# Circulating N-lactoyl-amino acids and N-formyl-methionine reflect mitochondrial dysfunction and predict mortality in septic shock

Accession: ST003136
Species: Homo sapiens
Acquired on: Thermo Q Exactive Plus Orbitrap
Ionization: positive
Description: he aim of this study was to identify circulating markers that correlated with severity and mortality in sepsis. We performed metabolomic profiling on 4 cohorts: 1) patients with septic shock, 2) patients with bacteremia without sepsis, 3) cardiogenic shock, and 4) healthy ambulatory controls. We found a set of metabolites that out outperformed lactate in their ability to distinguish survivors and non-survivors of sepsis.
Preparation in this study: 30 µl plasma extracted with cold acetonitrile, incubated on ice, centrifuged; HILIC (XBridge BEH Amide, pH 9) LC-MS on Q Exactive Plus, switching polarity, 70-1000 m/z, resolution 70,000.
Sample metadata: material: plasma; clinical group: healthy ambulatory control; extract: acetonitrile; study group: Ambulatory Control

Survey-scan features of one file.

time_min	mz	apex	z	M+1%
4.87	119.084	9.4e5	-	-
4.87	74.024	8.3e5	-	-
4.87	118.072	5.2e5	-	-
4.87	72.082	4.9e5	-	-
4.87	72.083	4.2e5	-	-
4.87	775.073	3.7e5	1	20
4.87	118.043	3.5e5	-	-
4.87	118.099	3.3e5	-	-
4.87	234.027	3.0e5	-	-
4.87	98.035	2.9e5	-	-
4.87	315.127	2.2e5	-	-
4.87	758.118	2.0e5	-	-
4.87	601.265	2.0e5	-	-
4.87	115.061	2.0e5	-	-
4.87	368.115	1.7e5	-	-
4.87	236.022	1.6e5	-	-
4.87	134.118	1.5e5	-	-
4.87	899.090	1.4e5	-	-
4.87	96.081	1.4e5	-	-
4.87	836.583	1.1e5	-	-
4.87	765.139	1.1e5	-	-
4.87	835.584	9.7e4	-	-
4.87	283.082	9.6e4	-	-
4.87	237.087	9.5e4	-	-
4.87	155.082	9.4e4	-	-
4.87	115.051	8.1e4	-	-
4.87	194.102	7.9e4	-	-
4.87	72.060	7.8e4	-	-
4.87	533.111	7.1e4	-	-
4.87	159.064	6.1e4	-	-
4.87	90.055	5.7e4	-	-
4.87	113.071	4.7e4	-	-
4.87	112.051	4.4e4	-	-
4.87	225.207	4.3e4	-	-
4.89	618.145	7.6e5	1	23
4.89	140.071	7.1e5	-	-
4.89	127.019	5.7e5	-	-
4.89	743.159	5.7e5	1	27
4.89	130.050	4.6e5	-	-
4.89	129.066	3.4e5	-	-
4.89	868.174	3.0e5	-	-
4.89	212.103	2.9e5	-	-
4.89	159.113	2.6e5	-	-
4.89	876.109	2.1e5	-	-
4.89	695.611	2.1e5	-	-
4.89	751.094	2.0e5	-	-
4.89	993.188	2.0e5	-	-
4.89	820.625	1.8e5	-	-
4.89	137.027	1.7e5	-	-
4.89	301.118	1.6e5	-	-
4.89	99.067	1.1e5	-	-
4.89	884.130	1.1e5	-	-
4.89	169.045	1.0e5	-	-
4.89	110.007	9.0e4	-	-
4.89	146.980	8.0e4	-	-
4.89	898.591	6.9e4	-	-
4.89	176.092	6.7e4	-	-
4.89	222.097	6.1e4	-	-
4.89	275.054	5.5e4	-	-
4.89	111.092	4.9e4	-	-
4.89	87.055	3.6e4	-	-
4.91	143.049	1.1e6	-	-
4.91	300.175	1.0e6	-	-
4.91	501.066	8.8e5	1	13
4.91	626.080	6.2e5	-	-
4.91	376.051	6.1e5	-	-
4.91	218.092	4.2e5	-	-
4.91	104.082	3.7e5	-	-
4.91	114.055	2.4e5	-	-
4.91	710.570	1.8e5	2	75
4.91	628.076	1.6e5	-	-
4.91	134.081	1.4e5	-	-
4.91	80.964	1.2e5	-	-
4.91	161.094	1.1e5	-	-
4.91	378.046	8.0e4	-	-
4.91	224.095	5.9e4	-	-
4.91	174.087	5.7e4	-	-
4.93	239.091	4.4e5	-	-
4.93	648.063	3.6e5	-	-
4.93	774.079	3.5e5	-	-
4.93	184.091	3.3e5	-	-
4.93	586.056	1.9e5	-	-
4.93	305.124	1.8e5	-	-
4.93	971.588	9.4e4	-	-
4.95	279.084	5.4e5	-	-
4.95	316.137	4.4e5	-	-
4.95	795.058	3.3e5	-	-
4.95	244.111	3.0e5	-	-
4.95	525.043	2.3e5	-	-
4.95	381.105	1.3e5	-	-
4.95	397.080	1.1e5	-	-
4.95	174.112	1.0e5	-	-
4.95	797.054	1.0e5	-	-
4.95	195.121	9.4e4	-	-
4.95	539.022	7.5e4	-	-
4.97	229.124	6.6e5	-	-
4.97	167.031	4.4e5	-	-
4.97	102.091	4.1e5	-	-
4.97	208.140	3.6e5	-	-
4.97	545.030	3.4e5	-	-
